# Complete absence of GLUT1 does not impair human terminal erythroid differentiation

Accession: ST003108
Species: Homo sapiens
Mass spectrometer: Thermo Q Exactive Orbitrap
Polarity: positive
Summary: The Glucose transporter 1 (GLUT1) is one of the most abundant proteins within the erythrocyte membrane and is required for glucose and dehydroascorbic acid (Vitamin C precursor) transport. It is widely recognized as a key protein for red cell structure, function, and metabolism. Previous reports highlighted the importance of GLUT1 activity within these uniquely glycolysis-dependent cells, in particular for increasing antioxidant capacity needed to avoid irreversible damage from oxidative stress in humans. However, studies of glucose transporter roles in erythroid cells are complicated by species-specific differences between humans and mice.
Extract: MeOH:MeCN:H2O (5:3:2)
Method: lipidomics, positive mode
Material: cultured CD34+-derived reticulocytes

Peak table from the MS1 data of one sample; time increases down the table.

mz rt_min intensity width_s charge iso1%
830.553 2.75 9.3e4 5 1 46
261.180 2.75 4.5e4 51 - -
147.157 2.75 2.9e4 48 - -
158.154 2.75 2.8e4 16 - -
489.317 2.75 2.4e4 16 - -
752.519 2.77 1.2e5 8 - -
1181.760 2.77 6.5e4 7 - -
417.259 2.77 4.5e4 55 - -
251.185 2.77 3.1e4 102 - -
483.415 2.79 1.3e5 6 - -
854.568 2.79 1.1e5 6 - -
341.305 2.79 8.2e4 6 - -
1243.805 2.79 7.6e4 8 - -
665.618 2.79 7.0e4 6 - -
611.583 2.79 5.6e4 16 - -
501.317 2.79 3.3e4 14 - -
533.343 2.79 3.3e4 20 - -
423.270 2.79 3.1e4 14 - -
653.548 2.81 9.1e4 5 - -
503.296 2.81 2.4e4 14 - -
802.535 2.84 1.2e5 4 1 46
461.361 2.84 7.1e4 5 - -
384.334 2.84 4.2e4 8 - -
1242.801 2.88 1.0e5 8 - -
736.488 2.88 5.3e4 12 - -
1271.829 2.88 5.3e4 6 - -
395.410 2.88 4.6e4 33 - -
195.639 2.90 1.0e5 6 - -
309.227 2.90 4.7e4 23 - -
447.270 2.90 3.8e4 40 - -
876.505 2.92 1.2e5 6 - -
159.041 2.92 6.3e4 11 - -
257.168 2.92 3.9e4 14 - -
181.122 2.92 3.8e4 107 - -
185.057 2.94 5.7e4 10 - -
1116.241 2.94 4.5e4 18 1 97
213.148 2.94 3.9e4 66 - -
241.122 2.98 4.4e4 23 - -
298.347 2.98 3.9e4 115 - -
183.010 3.00 5.6e4 43 - -
756.584 3.03 1.1e5 10 - -
390.275 3.03 1.0e5 4 - -
158.972 3.05 1.0e5 47 - -
159.033 3.05 9.4e4 45 - -
204.114 3.05 6.0e4 26 - -
570.457 3.05 4.7e4 12 - -
261.180 3.05 4.2e4 18 - -
451.343 3.05 3.3e4 18 - -
143.055 3.05 3.0e4 31 - -
200.096 3.07 6.0e4 43 - -
154.120 3.09 4.5e4 21 - -
246.137 3.09 3.2e4 16 - -
217.105 3.11 1.1e5 16 - -
205.110 3.11 6.1e4 44 - -
273.167 3.11 5.3e4 26 - -
184.181 3.11 5.2e4 58 - -
355.070 3.11 3.1e4 17 - -
260.081 3.11 2.4e4 16 - -
260.154 3.13 5.9e4 40 - -
369.351 3.13 3.3e4 5 - -
279.148 3.15 7.7e4 45 - -
261.131 3.15 5.9e4 25 - -
161.066 3.15 3.5e4 20 - -
177.080 3.15 3.5e4 26 - -
201.976 3.15 3.4e4 25 - -
685.205 3.18 1.1e5 7 - -
824.649 3.18 8.3e4 8 - -
203.034 3.18 4.8e4 31 - -
247.114 3.18 4.5e4 20 - -
175.985 3.18 2.6e4 33 - -
802.571 3.20 1.1e5 9 1 58
244.061 3.20 4.6e4 30 - -
177.043 3.20 4.6e4 34 - -
266.145 3.20 2.2e4 13 - -
1118.242 3.22 2.5e4 26 - -
216.028 3.22 2.4e4 16 - -
282.123 3.22 2.2e4 10 - -
184.003 3.22 1.9e4 10 - -
199.039 3.22 1.9e4 8 - -
263.092 3.24 5.8e4 30 - -
222.065 3.24 3.1e4 26 - -
172.976 3.24 2.5e4 24 - -
484.156 3.26 7.8e4 29 1 29
175.064 3.26 3.4e4 27 - -
339.289 3.26 3.0e4 81 - -
221.222 3.28 3.8e4 22 - -
176.983 3.28 3.6e4 44 - -
197.022 3.28 3.3e4 50 - -
526.203 3.28 2.8e4 24 - -
175.955 3.28 2.6e4 25 - -
182.022 3.28 2.4e4 26 - -
703.214 3.28 2.4e4 17 - -
222.005 3.28 1.9e4 9 - -
202.994 3.31 2.3e4 16 - -
198.080 3.31 2.1e4 18 - -
149.096 3.33 2.0e4 9 - -
466.145 3.37 4.5e4 26 - -
906.259 3.37 3.8e4 9 - -
180.045 3.37 3.0e4 50 - -
236.073 3.37 2.9e4 30 - -
239.201 3.37 2.0e4 10 - -
194.154 3.37 1.8e4 8 - -
601.487 3.39 6.0e4 31 1 50
158.011 3.39 4.2e4 46 - -
500.129 3.39 2.6e4 21 - -
225.185 3.39 2.1e4 13 - -
530.982 3.39 2.0e4 21 - -
309.227 3.39 1.9e4 9 - -
464.953 3.42 2.4e4 12 - -
440.359 3.42 1.9e4 8 - -
158.118 3.42 1.7e4 10 - -
980.278 3.44 3.7e4 34 1 80
155.995 3.44 3.6e4 47 - -
216.981 3.44 3.0e4 33 - -
738.591 3.44 2.5e4 10 - -
178.123 3.44 1.9e4 9 - -
478.139 3.46 2.2e4 20 - -
457.137 3.50 4.1e4 30 - -
224.026 3.50 2.2e4 24 - -
213.160 3.50 2.1e4 13 - -
237.041 3.50 1.9e4 12 - -
423.214 3.52 9.9e4 94 - -
660.614 3.52 7.6e4 14 1 54
727.681 3.52 4.9e4 27 1 59
205.122 3.52 2.0e4 9 - -
435.142 3.55 2.4e4 18 - -
216.123 3.55 1.9e4 9 - -
415.152 3.57 9.2e4 103 1 28
363.157 3.57 4.7e4 80 - -
204.995 3.57 3.1e4 31 - -
701.558 3.57 2.6e4 20 - -
483.272 3.59 1.3e5 99 - -
471.214 3.59 4.8e4 89 - -
453.224 3.59 3.8e4 77 - -
424.218 3.59 3.1e4 80 - -
704.579 3.59 2.8e4 12 - -
452.395 3.59 2.1e4 14 - -
674.629 3.61 4.9e4 18 - -
570.456 3.63 2.4e4 10 - -
441.189 3.65 4.2e4 94 - -
399.227 3.65 2.3e4 29 - -
267.232 3.65 2.0e4 22 - -
769.673 3.68 7.7e4 13 1 49
531.272 3.68 3.5e4 46 - -
559.493 3.70 4.7e4 64 - -
321.206 3.70 2.7e4 8 - -
423.178 3.70 2.7e4 33 - -
163.148 3.70 2.6e4 27 - -
226.144 3.70 2.5e4 48 - -
379.131 3.70 2.4e4 34 - -
329.159 3.70 2.3e4 46 - -
199.181 3.70 2.2e4 42 - -
316.212 3.70 1.9e4 9 - -
251.047 3.72 3.8e4 100 - -
197.154 3.72 3.4e4 100 - -
265.216 3.72 2.7e4 81 - -
502.235 3.72 2.5e4 44 - -
155.047 3.72 2.0e4 26 - -
198.185 3.74 4.4e4 94 - -
394.347 3.74 2.6e4 20 - -
342.178 3.74 2.4e4 42 - -
283.175 3.74 2.4e4 43 - -
460.289 3.74 2.3e4 27 - -
440.359 3.74 2.2e4 16 - -
210.084 3.76 5.9e4 109 - -
142.142 3.76 3.8e4 77 - -
199.169 3.76 3.7e4 102 - -
401.232 3.76 3.1e4 84 - -
788.611 3.76 3.0e4 12 - -
512.415 3.76 2.8e4 22 - -
355.285 3.76 2.5e4 42 - -
211.169 3.76 2.5e4 70 - -
240.123 3.76 2.3e4 21 - -
225.185 3.76 2.2e4 40 - -
394.180 3.79 6.5e4 81 - -
198.149 3.79 5.5e4 87 - -
155.107 3.79 5.3e4 103 - -
220.170 3.79 4.2e4 91 - -
281.247 3.79 3.4e4 99 - -
420.264 3.79 3.4e4 94 - -
253.216 3.79 3.2e4 93 - -
464.952 3.79 3.0e4 34 - -
267.195 3.79 2.7e4 69 - -
135.117 3.79 2.6e4 8 - -
508.290 3.79 2.4e4 21 - -
263.164 3.79 2.3e4 21 - -
327.008 3.79 2.3e4 12 - -
244.154 3.79 2.3e4 16 - -
492.405 3.81 1.1e5 82 - -
225.196 3.81 8.1e4 116 - -
283.154 3.81 4.7e4 82 - -
526.280 3.81 3.9e4 78 - -
226.180 3.81 3.1e4 106 - -
339.180 3.81 2.9e4 82 - -
211.096 3.81 2.8e4 73 - -
293.211 3.81 2.4e4 47 - -
267.122 3.81 2.4e4 63 - -
259.190 3.81 2.3e4 20 - -
237.221 3.81 2.0e4 35 - -
156.158 3.83 7.5e4 82 - -
